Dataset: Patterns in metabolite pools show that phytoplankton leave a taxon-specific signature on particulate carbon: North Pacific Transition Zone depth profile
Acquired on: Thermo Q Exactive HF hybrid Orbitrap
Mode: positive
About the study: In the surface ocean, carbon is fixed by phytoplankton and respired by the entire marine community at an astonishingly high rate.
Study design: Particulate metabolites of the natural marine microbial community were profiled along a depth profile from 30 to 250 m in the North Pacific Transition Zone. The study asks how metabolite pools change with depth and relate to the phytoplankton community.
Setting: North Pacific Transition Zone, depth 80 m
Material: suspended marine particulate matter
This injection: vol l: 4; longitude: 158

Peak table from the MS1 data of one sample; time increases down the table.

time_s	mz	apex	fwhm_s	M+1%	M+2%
193	326.925	3.8e4	62	-	-
193	191.129	3.5e4	11	-	-
194	401.248	1.5e5	295	-	-
194	73.077	1.5e5	5	-	-
194	137.082	1.2e5	5	-	-
194	145.097	6.1e4	57	-	-
194	240.171	5.4e4	80	-	-
194	204.124	5.0e4	186	-	-
194	119.086	4.5e4	6	-	-
194	194.093	4.2e4	267	-	-
194	100.051	4.2e4	14	-	-
194	168.088	4.0e4	13	-	-
194	155.118	3.7e4	26	-	-
194	89.035	3.5e4	17	-	-
194	415.211	3.3e4	6	-	-
194	388.196	3.3e4	6	-	-
194	184.108	3.1e4	7	-	-
194	210.124	3.1e4	15	-	-
194	156.113	3.1e4	10	-	-
195	283.282	7.0e4	81	-	-
195	271.137	4.2e4	27	-	-
195	245.150	3.5e4	28	-	-
196	136.022	4.5e4	156	-	-
196	211.300	4.0e4	7	-	-
196	131.162	3.9e4	28	-	-
196	197.128	3.6e4	12	-	-
197	128.071	7.9e4	19	-	-
197	416.987	7.1e4	44	-	-
197	187.097	4.4e4	5	-	-
197	562.890	3.7e4	11	-	-
197	117.102	3.6e4	48	-	-
198	105.954	1.1e5	47	-	-
198	356.938	7.0e4	57	-	-
198	283.819	5.1e4	13	-	-
198	492.323	4.0e4	11	-	-
198	327.847	3.9e4	9	-	-
198	196.144	3.7e4	79	-	-
198	227.512	3.4e4	24	-	-
198	308.197	3.4e4	28	-	-
199	103.956	2.3e5	56	-	-
